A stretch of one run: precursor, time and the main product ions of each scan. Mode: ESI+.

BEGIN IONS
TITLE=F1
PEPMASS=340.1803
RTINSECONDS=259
321.1941 142
317.1669 269
300.1465 172
299.1617 999
278.1903 116
277.1577 157
273.1004 127
247.1711 130
214.1255 135
145.0983 155
END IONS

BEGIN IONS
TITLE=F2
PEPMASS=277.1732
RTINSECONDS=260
275.1666 999
259.1666 792
232.1754 112
231.1727 986
230.1640 148
229.1639 113
176.1704 131
149.0958 375
123.0815 143
105.0700 106
END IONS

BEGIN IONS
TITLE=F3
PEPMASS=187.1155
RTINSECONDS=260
168.1048 451
163.1181 999
145.9359 658
145.1081 432
127.0872 238
115.9671 316
END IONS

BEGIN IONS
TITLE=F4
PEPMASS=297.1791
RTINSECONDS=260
253.1592 999
251.0951 653
244.1453 753
242.0492 638
237.1638 669
236.1617 761
225.0819 661
160.1171 630
131.1075 623
123.0238 838
END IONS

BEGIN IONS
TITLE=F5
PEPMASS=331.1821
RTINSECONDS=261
315.1874 104
285.1665 84
229.1225 84
227.1408 79
225.1267 86
215.1071 221
204.1041 115
203.1062 999
188.0816 111
171.0802 162
END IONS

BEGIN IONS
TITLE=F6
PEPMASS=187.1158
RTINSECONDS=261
163.1180 999
146.1049 497
END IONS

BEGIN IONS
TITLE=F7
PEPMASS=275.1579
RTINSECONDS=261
259.1290 895
231.1843 804
230.1584 746
229.1591 850
221.1827 677
219.0689 643
203.1811 975
173.0937 677
147.0811 999
83.0634 838
END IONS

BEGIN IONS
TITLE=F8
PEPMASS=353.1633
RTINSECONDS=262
333.2090 834
307.1954 741
306.2135 728
241.1972 800
217.1616 781
185.1380 754
159.1163 734
119.0872 741
105.0674 807
102.0700 999
END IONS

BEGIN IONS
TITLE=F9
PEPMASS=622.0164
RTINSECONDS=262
622.0236 999
558.0204 91
540.0038 179
473.2166 64
429.1359 114
289.2208 83
252.0506 68
211.1191 75
193.0544 163
86.0867 63
END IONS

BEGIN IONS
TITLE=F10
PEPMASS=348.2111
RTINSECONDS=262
332.1952 272
331.1908 999
313.1829 238
285.1894 201
260.2341 191
228.1243 262
209.1277 202
203.1130 178
196.0901 197
145.0625 229
END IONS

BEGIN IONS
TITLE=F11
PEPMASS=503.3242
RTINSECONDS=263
482.9829 704
467.3123 999
409.2772 751
377.1613 671
301.0998 657
267.1571 965
241.1892 664
222.1457 818
177.1094 677
133.0862 939
END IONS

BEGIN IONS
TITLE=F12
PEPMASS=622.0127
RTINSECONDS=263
617.0253 272
540.0003 293
393.9745 424
385.0912 999
244.9252 342
220.1018 366
177.1119 441
131.0751 313
130.9989 318
117.0896 337
END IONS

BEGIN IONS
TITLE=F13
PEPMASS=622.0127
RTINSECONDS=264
540.0004 589
418.1492 524
413.9765 529
394.9917 518
334.9355 550
329.9599 534
281.1002 702
227.9203 643
177.1164 621
89.0599 999
END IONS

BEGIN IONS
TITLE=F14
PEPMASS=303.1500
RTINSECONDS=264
303.1516 245
287.1927 183
257.1478 401
243.1373 265
237.1175 209
215.1760 226
207.1156 209
205.1237 279
199.1115 999
189.1198 279
END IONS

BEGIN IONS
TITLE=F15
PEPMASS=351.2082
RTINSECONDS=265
333.2057 745
331.1875 896
305.2072 497
287.2011 999
269.1871 782
257.1522 497
243.1676 911
236.2027 549
224.1041 585
193.1292 497
END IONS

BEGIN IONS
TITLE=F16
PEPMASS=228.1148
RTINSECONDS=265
193.1613 834
192.1135 724
189.9510 516
187.1230 362
151.9777 659
93.0682 999
END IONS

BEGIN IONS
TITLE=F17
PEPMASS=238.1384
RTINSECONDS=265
217.1657 62
209.1352 110
181.1169 59
179.1303 71
178.1214 999
178.0876 70
136.1158 76
123.1186 100
109.1011 113
END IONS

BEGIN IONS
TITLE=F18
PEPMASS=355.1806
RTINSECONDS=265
355.1856 999
318.1776 95
261.2240 82
258.1870 102
249.1437 86
228.1667 119
201.1668 119
177.1189 113
132.0856 103
129.0934 79
END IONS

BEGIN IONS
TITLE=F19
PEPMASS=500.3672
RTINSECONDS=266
484.3596 296
483.3541 999
435.3211 217
433.0448 228
424.2682 233
302.0731 230
221.1364 428
175.1240 332
133.1014 291
117.0917 543
END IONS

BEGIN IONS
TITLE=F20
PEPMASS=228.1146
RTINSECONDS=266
211.1711 785
211.0324 960
210.1286 727
176.1555 999
175.1519 766
172.1517 785
147.1159 843
119.0808 805
118.0902 698
109.0975 824
END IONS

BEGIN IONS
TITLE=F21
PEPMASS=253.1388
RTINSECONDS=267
236.1421 199
235.1328 999
207.1400 652
197.0148 242
192.8376 211
191.1867 176
189.1223 181
181.1372 209
163.1503 239
161.1290 755
END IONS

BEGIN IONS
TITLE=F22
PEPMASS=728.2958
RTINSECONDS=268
728.2966 133
726.4669 396
725.4667 999
521.6415 114
479.7782 121
431.2215 123
429.1325 124
425.1929 116
375.2094 235
133.0843 134
END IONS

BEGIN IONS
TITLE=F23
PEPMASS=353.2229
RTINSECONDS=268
335.2212 973
334.2151 146
333.2118 194
317.2197 183
307.2322 180
289.2161 999
287.1996 321
271.2025 292
244.2103 134
243.2138 271
END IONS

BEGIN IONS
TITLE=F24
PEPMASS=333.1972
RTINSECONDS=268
315.1656 341
314.1765 328
299.1628 308
289.2198 479
272.1315 328
269.1892 999
253.1971 292
241.1706 479
204.1102 370
149.1023 286
END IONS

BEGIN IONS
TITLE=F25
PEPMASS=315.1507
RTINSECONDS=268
299.1976 999
271.2010 492
270.1979 679
269.1892 659
257.1439 659
254.2236 492
233.1278 477
211.1402 610
187.0735 906
121.1002 945
END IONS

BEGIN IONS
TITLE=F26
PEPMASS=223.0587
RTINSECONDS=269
223.0608 999
209.0285 166
207.1636 75
207.0572 131
207.0330 337
199.9672 187
190.9964 45
END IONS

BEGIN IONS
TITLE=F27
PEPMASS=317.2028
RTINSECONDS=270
299.1967 645
272.2055 292
271.2028 547
253.1936 999
243.2057 247
211.1471 305
197.1292 203
175.1105 323
123.1170 409
109.0988 244
END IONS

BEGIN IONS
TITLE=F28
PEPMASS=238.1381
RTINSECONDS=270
238.1414 999
200.0013 93
184.0338 44
178.1455 30
178.1184 132
163.0750 121
162.1050 190
150.0622 69
END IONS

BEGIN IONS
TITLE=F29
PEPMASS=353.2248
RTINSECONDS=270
336.2277 166
335.2229 999
317.2127 393
315.1919 134
307.2276 421
289.2175 844
271.2050 481
261.2270 178
243.2126 623
203.1818 158
END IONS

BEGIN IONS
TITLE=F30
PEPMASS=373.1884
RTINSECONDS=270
371.2330 923
335.0310 509
317.1532 502
313.1777 458
309.1906 490
290.2215 999
221.1361 722
219.1576 477
195.0779 729
135.1189 515
END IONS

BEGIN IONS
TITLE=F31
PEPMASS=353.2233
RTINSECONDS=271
336.2252 266
335.2206 999
308.2337 103
307.2304 199
290.2175 122
289.2155 567
271.2060 146
261.2192 327
244.2139 77
243.2119 284
END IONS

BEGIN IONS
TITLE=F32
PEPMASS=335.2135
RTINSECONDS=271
308.2325 149
307.2245 331
289.2153 999
273.2182 158
271.2075 644
261.2241 489
243.2080 347
187.1228 155
173.1404 260
109.1002 161
END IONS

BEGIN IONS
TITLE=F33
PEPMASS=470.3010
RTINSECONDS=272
470.3016 891
437.2760 473
410.1948 380
401.2284 346
325.1196 319
266.2076 323
207.1397 361
181.9004 338
161.1171 999
126.1030 315
END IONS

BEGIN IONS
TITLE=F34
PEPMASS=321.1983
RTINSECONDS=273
303.2012 270
284.1733 247
280.0658 244
279.1932 244
274.2199 306
274.1779 262
257.1872 999
229.2082 235
184.1248 235
91.0554 342
END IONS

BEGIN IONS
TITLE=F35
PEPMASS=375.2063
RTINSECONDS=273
373.1998 999
355.2596 359
351.0496 208
338.2661 205
333.0984 230
325.1716 403
299.1619 233
283.9168 218
255.9603 268
180.1477 227
END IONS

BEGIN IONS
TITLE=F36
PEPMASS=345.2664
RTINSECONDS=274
343.1194 158
297.1876 124
239.1423 103
228.2211 126
227.2207 226
226.2152 999
189.9891 118
145.1170 132
142.9998 158
132.0738 111
END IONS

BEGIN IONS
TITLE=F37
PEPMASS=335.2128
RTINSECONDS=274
333.2475 230
333.2032 999
317.2110 457
315.1949 235
289.2157 380
269.1968 291
189.1246 246
179.1024 228
163.1112 228
135.1167 319
END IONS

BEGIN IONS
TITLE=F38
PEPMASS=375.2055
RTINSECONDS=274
373.2000 745
365.6928 999
354.2467 684
349.1737 464
333.2429 535
321.0423 648
289.2157 675
271.2103 508
249.0951 868
238.1746 780
END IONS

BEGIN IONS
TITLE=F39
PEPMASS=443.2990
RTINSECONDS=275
434.2914 58
402.1960 63
327.1618 70
310.2436 62
254.2147 75
238.1982 62
228.1195 999
226.8796 67
226.1080 141
191.1100 60
END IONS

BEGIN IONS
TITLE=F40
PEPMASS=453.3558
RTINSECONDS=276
392.1919 132
370.1956 187
275.2249 166
238.1760 999
186.8340 148
147.1035 134
133.0850 179
101.0570 155
95.0519 141
76.0750 159
END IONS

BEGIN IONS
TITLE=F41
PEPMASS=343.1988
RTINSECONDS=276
288.1595 62
262.0242 37
243.9297 42
241.2917 45
241.2324 175
241.1826 75
240.2317 999
209.1490 50
193.1279 62
163.0379 58
END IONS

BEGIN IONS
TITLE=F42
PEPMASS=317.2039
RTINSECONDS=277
275.1715 260
271.2027 999
261.1501 233
253.1985 480
243.2111 231
229.1580 285
216.1471 231
213.1259 222
212.1470 327
93.0654 206
END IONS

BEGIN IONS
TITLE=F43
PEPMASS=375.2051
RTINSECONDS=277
375.2086 399
373.1980 999
368.3271 65
352.8759 65
271.2134 63
208.1218 64
188.1573 103
183.0978 87
163.0942 104
128.0623 113
END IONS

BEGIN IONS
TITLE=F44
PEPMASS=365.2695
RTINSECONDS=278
365.2744 999
333.2050 95
308.2755 134
307.2686 442
271.1634 99
262.2229 99
240.2334 114
167.1059 181
133.0913 96
129.0694 96
END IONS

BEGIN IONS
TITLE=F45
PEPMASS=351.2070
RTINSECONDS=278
335.2165 141
334.2080 226
333.2063 999
305.2124 130
287.1995 179
259.2035 175
243.2082 97
241.1980 86
219.1389 74
173.1327 327
END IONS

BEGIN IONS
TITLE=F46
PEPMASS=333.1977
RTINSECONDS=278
303.1915 708
288.2029 556
287.2034 999
269.1871 796
259.2029 449
243.2093 534
241.1939 604
171.1191 414
137.1012 632
133.1027 522
END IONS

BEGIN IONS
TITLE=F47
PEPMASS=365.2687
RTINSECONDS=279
363.2096 537
349.2500 537
333.2603 462
319.1982 457
307.2703 999
245.1166 582
169.0965 462
122.0689 592
107.0794 482
89.0575 658
END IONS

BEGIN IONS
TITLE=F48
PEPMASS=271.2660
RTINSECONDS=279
254.2439 172
248.1395 163
244.2481 199
241.2303 212
240.2332 999
235.1752 172
212.2373 163
142.9370 157
105.0655 171
99.0813 165
END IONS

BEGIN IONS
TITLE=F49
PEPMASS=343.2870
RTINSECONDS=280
343.2917 197
316.1382 39
241.2340 236
240.2318 999
207.1014 41
183.1705 39
168.0674 31
155.1396 34
END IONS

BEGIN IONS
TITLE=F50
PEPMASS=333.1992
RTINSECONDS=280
333.2012 715
317.2075 999
315.1931 690
289.2218 597
287.2179 356
271.2027 366
225.1631 359
187.1461 508
173.1345 967
168.1103 391
END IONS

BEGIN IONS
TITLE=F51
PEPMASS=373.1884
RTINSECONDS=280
371.2377 758
356.1915 999
355.1770 661
337.2306 601
336.2511 473
326.1833 601
308.1956 481
279.2311 661
229.1568 428
215.1421 751
END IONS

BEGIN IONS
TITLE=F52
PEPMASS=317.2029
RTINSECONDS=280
277.1721 999
273.2195 589
256.1776 774
255.2039 509
215.0723 529
191.1444 555
187.1481 489
147.1135 708
127.0373 774
109.0995 536
END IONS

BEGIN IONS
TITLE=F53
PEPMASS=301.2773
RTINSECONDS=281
241.2352 131
240.2321 999
END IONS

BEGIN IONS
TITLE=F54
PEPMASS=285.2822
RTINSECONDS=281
269.1884 67
242.2424 45
241.2334 81
240.2296 999
183.1759 62
183.1167 42
175.1060 81
169.0455 57
151.1109 63
95.0861 135
END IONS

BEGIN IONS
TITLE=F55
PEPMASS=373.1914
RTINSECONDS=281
366.7184 530
355.2571 650
355.2051 999
265.1571 614
229.0022 500
221.1099 530
209.0896 560
149.0999 469
121.1015 482
106.0720 614
END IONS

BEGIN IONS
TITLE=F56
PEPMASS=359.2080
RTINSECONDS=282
357.2049 999
319.1941 141
270.0801 159
262.0888 165
256.2073 169
189.0450 141
173.1261 169
172.1046 191
133.1012 179
118.0547 145
END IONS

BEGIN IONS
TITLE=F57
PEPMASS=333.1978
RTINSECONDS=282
333.2010 193
317.2092 205
315.1967 113
289.2160 999
289.1824 139
271.2038 714
219.1024 355
207.1394 104
201.1353 104
175.1166 115
END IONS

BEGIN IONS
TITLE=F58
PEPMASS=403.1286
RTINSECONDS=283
388.1155 160
374.1035 105
373.0897 999
364.1004 105
361.1631 88
329.0727 134
296.2181 110
258.0495 77
249.1626 87
131.0729 88
END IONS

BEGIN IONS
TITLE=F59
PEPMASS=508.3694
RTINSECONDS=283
437.5310 601
434.1760 597
340.1953 463
301.1694 502
294.1866 999
270.2362 471
205.1328 432
187.1589 428
177.1228 419
146.0802 648
END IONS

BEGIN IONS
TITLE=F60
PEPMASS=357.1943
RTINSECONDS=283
355.2238 365
355.1911 999
338.1938 321
320.2610 347
302.2278 343
273.2225 404
255.1352 326
235.0505 382
205.1445 399
183.1212 347
END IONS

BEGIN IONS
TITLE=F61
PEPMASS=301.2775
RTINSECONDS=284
241.2321 111
240.2315 999
END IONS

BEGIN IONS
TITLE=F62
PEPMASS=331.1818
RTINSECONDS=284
315.1580 431
314.2056 488
311.1576 497
289.1390 774
286.1714 492
285.1809 886
270.2420 436
257.1939 422
243.1742 999
141.0911 516
END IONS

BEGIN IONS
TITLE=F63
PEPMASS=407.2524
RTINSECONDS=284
364.2206 271
347.0868 236
339.2265 264
331.2156 264
277.1277 281
215.1248 257
195.1254 246
169.0235 292
161.0617 271
105.0573 999
END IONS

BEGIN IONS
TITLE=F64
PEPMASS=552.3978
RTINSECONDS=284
469.2814 556
395.9994 497
359.2249 750
338.2136 854
268.2200 556
228.1191 999
204.9879 439
193.0489 443
190.1070 520
146.0784 452
END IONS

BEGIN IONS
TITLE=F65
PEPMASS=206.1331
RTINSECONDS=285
189.2008 89
188.1256 999
187.1112 147
170.1148 364
144.9958 408
102.0565 493
END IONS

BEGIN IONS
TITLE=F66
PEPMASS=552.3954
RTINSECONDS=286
527.0178 851
515.1833 483
359.2209 621
347.2233 468
345.2060 999
281.0949 555
208.0886 540
188.1066 507
133.0899 712
102.0624 550
END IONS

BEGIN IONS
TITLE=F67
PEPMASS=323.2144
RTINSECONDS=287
305.2126 268
287.2040 272
277.2161 139
260.2057 144
259.2054 999
241.1970 201
237.1563 83
225.1449 96
173.1322 706
141.0907 69
END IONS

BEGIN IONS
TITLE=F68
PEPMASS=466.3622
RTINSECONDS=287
449.3651 113
429.1919 101
331.2994 393
330.2994 999
298.1848 166
270.2377 182
223.0538 111
176.1282 206
116.0631 102
103.0768 127
END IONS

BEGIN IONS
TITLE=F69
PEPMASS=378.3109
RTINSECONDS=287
376.2529 500
337.2334 597
319.1960 420
295.2271 469
288.1783 615
270.2481 487
242.2628 999
206.1427 420
188.0777 451
173.1263 548
END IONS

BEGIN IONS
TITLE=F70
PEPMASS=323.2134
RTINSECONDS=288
306.2144 51
305.2126 338
287.2021 178
277.2158 136
260.2110 111
259.2054 999
241.1916 173
185.1337 53
174.1355 91
173.1326 602
END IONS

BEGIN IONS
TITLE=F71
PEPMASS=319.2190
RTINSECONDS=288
302.2161 237
301.2161 643
274.2270 219
273.2215 999
263.1628 113
256.2125 106
255.2102 465
245.2278 105
193.1225 98
147.1160 97
END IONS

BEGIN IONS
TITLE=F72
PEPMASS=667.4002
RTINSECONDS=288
665.4254 59
346.2037 164
345.2053 999
345.1500 35
343.1874 102
END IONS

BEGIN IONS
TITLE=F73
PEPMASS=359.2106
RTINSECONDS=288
341.2079 999
323.2019 744
319.2233 305
261.2294 302
255.2232 534
243.2217 328
166.1268 359
151.0421 280
133.0864 369
115.0831 305
END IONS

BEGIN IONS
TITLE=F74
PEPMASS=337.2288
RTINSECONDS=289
320.2299 186
319.2246 552
301.2180 463
291.2297 629
273.2212 854
271.2045 194
255.2077 160
245.2250 999
200.1501 157
193.1162 151
END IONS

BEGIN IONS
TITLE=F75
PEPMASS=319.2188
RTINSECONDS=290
317.2121 999
301.2172 456
274.2262 295
273.2195 988
272.2069 304
271.2038 330
255.2112 372
253.1958 275
215.1431 384
191.1420 268
END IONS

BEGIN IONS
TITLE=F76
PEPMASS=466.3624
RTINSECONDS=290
464.3922 638
464.3457 425
407.1240 396
405.2971 370
385.1131 332
374.3302 278
286.2760 999
254.2481 278
228.2302 351
101.0608 728
END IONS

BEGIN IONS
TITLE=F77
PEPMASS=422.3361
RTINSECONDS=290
420.2848 390
405.1811 390
390.7732 367
342.2485 381
339.2034 376
271.2024 367
257.2749 488
250.1880 520
242.2474 999
209.9975 418
END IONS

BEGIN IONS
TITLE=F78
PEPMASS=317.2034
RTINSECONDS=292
315.1897 249
298.2715 191
281.2633 311
280.2653 999
272.2175 220
271.2057 652
215.1434 266
197.1322 232
163.1100 333
123.1151 207
END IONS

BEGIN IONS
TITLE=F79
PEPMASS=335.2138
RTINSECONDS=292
317.2126 306
307.2246 320
289.2167 384
273.2207 273
272.2136 155
271.2057 999
253.1938 283
201.1618 225
185.1314 268
175.1476 173
END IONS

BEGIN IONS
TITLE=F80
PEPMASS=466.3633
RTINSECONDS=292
464.3588 862
464.2210 444
445.1627 372
427.7868 342
418.3538 441
317.2430 425
279.1776 346
242.2517 999
229.1369 403
101.0715 357
END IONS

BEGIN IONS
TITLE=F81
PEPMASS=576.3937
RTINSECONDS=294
574.3935 298
559.3995 187
503.3136 235
488.3538 230
408.2198 999
331.1792 294
316.1320 182
287.1468 289
213.1139 177
133.0883 424
END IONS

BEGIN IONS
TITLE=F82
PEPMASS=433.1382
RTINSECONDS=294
431.3118 326
418.1326 405
404.1138 358
403.1035 999
385.0916 625
372.1224 338
302.1053 397
230.9926 323
147.0783 441
83.0201 323
END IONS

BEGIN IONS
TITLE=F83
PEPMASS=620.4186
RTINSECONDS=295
554.2741 370
452.2496 999
451.2455 349
444.3273 892
400.3023 580
399.2890 307
375.1993 337
272.1559 402
244.1180 381
193.0501 362
END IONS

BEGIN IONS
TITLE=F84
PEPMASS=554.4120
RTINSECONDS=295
552.4030 890
496.0903 817
386.0942 963
374.3181 999
308.1501 729
236.2453 788
228.1227 817
219.1304 846
115.0870 751
104.0399 744
END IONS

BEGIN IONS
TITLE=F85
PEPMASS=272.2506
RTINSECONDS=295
255.2566 134
255.1696 74
254.2501 999
198.1320 236
183.1751 243
175.1159 170
171.0798 175
155.0876 236
111.0932 38
97.0640 94
END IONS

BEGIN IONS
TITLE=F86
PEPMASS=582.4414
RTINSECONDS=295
576.3834 223
444.5450 216
434.3814 287
432.3701 675
388.3385 999
353.9435 229
256.2636 274
133.0761 214
103.0778 326
102.0674 291
END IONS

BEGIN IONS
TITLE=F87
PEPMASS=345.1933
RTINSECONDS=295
345.1947 999
343.1931 734
242.2493 622
240.2384 569
226.2593 701
176.1492 675
158.0789 668
119.0843 648
103.0746 569
89.0592 688
END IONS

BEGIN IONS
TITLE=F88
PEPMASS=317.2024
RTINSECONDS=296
315.1834 323
301.2143 335
298.1924 341
273.2263 722
271.2034 999
253.1918 493
214.1819 332
197.0923 357
173.1296 555
169.0945 549
END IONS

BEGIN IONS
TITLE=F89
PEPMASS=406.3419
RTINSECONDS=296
374.6841 75
345.2022 93
301.0167 76
299.1982 56
213.2453 220
213.1669 50
212.2376 999
159.1453 56
150.9716 55
89.0596 73
END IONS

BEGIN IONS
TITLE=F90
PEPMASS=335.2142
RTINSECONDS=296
319.2320 375
318.2143 493
317.2150 999
289.2207 323
283.2024 233
272.2099 202
271.2060 786
253.1956 325
201.1593 274
173.1324 403
END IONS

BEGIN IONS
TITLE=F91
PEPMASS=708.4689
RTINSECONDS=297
541.3005 250
540.2999 999
539.2949 110
489.3443 160
488.3517 179
444.3258 230
443.3135 129
288.1383 180
287.1454 316
243.1242 118
END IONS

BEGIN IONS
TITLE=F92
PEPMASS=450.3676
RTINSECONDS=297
430.8646 94
410.9551 70
362.7826 79
343.2328 70
256.2592 185
213.2426 87
212.2368 999
183.1695 74
124.9993 73
117.0571 68
END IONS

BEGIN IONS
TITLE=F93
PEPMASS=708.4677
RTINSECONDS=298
706.5031 258
705.4385 289
551.2988 246
540.2993 999
539.2849 378
221.1451 313
193.0748 294
191.1002 243
177.1150 243
133.0831 368
END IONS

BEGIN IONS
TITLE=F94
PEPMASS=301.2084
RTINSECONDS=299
299.2048 895
255.2063 999
236.7811 572
199.1404 634
185.1384 599
178.1018 675
171.1264 558
117.9981 606
105.0674 634
93.0702 585
END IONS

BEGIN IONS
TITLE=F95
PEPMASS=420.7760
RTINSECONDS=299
419.2422 835
393.1971 647
379.0899 590
368.2722 655
320.2439 614
309.2204 630
296.0394 606
226.2417 704
133.0859 614
89.0596 999
END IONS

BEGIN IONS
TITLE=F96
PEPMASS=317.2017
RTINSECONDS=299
301.0754 730
299.2012 974
272.2096 999
255.2111 730
254.1949 890
210.1845 722
207.1439 907
197.1311 730
191.1449 882
147.1201 856
END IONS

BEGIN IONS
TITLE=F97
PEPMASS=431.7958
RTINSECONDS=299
415.2291 181
397.2119 194
377.2519 200
334.7421 187
228.1234 392
177.1163 196
147.1069 349
133.0844 357
114.0922 185
89.0600 999
END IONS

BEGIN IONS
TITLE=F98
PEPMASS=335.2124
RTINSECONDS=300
318.2154 271
315.1886 281
308.9053 269
289.2158 999
287.2130 358
272.2080 261
271.2075 920
236.1702 269
187.1472 892
147.1171 315
END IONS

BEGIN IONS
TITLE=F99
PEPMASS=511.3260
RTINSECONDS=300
509.3285 435
508.8404 999
453.3440 573
342.2269 430
334.6956 693
239.0948 827
203.1722 473
201.1600 583
171.1404 655
129.0717 555
END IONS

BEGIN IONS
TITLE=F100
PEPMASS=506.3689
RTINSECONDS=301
471.3524 196
454.3376 548
453.3337 999
435.3197 211
407.3269 393
360.3252 199
261.1905 204
247.1668 210
219.1718 286
201.1590 388
END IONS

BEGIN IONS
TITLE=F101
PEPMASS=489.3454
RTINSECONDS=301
486.8238 596
453.3451 999
435.3286 461
407.3345 611
261.1716 290
247.1645 257
235.1695 235
233.1528 377
187.1467 288
87.0460 237
END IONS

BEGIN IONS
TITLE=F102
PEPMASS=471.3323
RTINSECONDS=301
455.2962 364
453.3349 999
407.3328 406
230.2450 309
220.1764 242
219.1730 240
175.1473 421
159.1147 366
126.1001 299
125.0997 282
END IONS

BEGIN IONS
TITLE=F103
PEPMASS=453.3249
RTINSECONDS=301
408.3339 790
407.3311 999
247.1703 413
235.1683 525
233.1915 363
219.1776 371
217.1968 314
215.1805 345
201.1618 349
187.1440 531
END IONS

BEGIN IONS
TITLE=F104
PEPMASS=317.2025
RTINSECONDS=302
301.2154 131
299.2006 229
273.2176 208
271.2079 999
255.2091 221
215.1422 186
199.1476 227
197.1286 187
179.1430 132
171.1148 219
END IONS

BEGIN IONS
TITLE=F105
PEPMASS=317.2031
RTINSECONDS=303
299.1998 320
273.2216 239
272.2110 288
271.2049 999
253.1952 258
215.1448 388
211.1456 114
197.1338 125
173.1331 140
161.1323 111
END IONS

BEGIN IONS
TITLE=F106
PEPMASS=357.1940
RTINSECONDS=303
355.1797 999
352.9936 390
317.2119 641
293.1670 459
284.2024 486
271.1997 427
209.1300 401
173.1086 491
160.9947 379
149.0206 470
END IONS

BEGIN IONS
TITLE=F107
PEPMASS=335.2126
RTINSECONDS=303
318.2108 242
317.2118 999
271.2062 534
255.2090 103
247.1664 184
243.2077 97
233.1160 100
215.1459 122
201.1628 638
187.1504 119
END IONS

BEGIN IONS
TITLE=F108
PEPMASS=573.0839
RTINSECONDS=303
536.2491 687
513.1250 694
357.2003 836
299.1032 687
267.1579 602
261.1078 637
228.1281 659
216.0377 751
215.0304 999
177.1099 616
END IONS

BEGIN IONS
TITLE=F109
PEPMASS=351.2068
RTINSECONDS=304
335.2192 583
317.2057 727
313.1863 210
287.1985 277
271.2066 677
270.1942 286
253.1894 190
243.2152 178
201.1696 999
107.0866 324
END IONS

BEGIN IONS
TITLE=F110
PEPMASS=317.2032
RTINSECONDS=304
301.2189 368
299.2007 432
272.2154 316
271.2039 999
261.1500 228
253.1924 171
243.2082 405
229.1943 170
215.1440 372
149.0965 180
END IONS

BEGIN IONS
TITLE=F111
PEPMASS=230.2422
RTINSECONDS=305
213.2372 586
212.7618 436
212.2361 781
212.2026 988
204.1591 988
187.1197 655
173.1004 999
155.1422 965
END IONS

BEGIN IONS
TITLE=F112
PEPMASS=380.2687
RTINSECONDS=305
365.1370 223
354.2707 208
317.2148 999
305.0474 247
251.1852 218
225.1687 206
209.1273 343
193.0547 196
182.9571 260
141.1290 238
END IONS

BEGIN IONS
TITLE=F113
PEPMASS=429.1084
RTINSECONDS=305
389.1893 185
386.0963 286
385.0969 999
385.0543 320
342.0627 161
341.0637 661
237.0743 216
193.0572 497
181.1173 196
117.0951 191
END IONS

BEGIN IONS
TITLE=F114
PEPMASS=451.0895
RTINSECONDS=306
435.3194 843
432.1435 879
330.1513 915
298.2328 915
272.0972 795
227.1070 891
219.1770 999
215.1285 867
151.0961 782
97.0988 806
END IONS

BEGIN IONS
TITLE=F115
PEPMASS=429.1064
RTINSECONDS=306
427.2385 321
389.1958 394
386.0982 299
385.3203 379
385.0971 999
359.0822 452
329.1982 333
325.1990 321
228.1275 325
215.1223 310
END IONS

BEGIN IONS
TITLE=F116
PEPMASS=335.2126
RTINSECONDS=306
317.2160 568
301.2216 488
289.2189 521
287.1948 296
279.2464 306
273.2194 555
271.2063 999
246.1606 289
169.1269 272
149.0929 269
END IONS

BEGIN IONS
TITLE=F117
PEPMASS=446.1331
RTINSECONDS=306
430.1899 216
429.1193 999
385.0990 248
289.1861 208
274.1728 216
217.1292 311
217.0987 224
211.1640 224
171.1373 282
137.0944 227
END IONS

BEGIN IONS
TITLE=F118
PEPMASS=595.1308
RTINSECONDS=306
593.3540 508
577.1167 797
237.0747 999
225.1793 456
193.1282 482
193.0501 973
177.1133 896
155.1013 456
149.0241 822
147.1016 564
END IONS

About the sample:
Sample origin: Homo sapiens
MS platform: maXis
Preparation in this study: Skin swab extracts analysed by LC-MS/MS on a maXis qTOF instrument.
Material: skin swab extract
Title: skin swabs
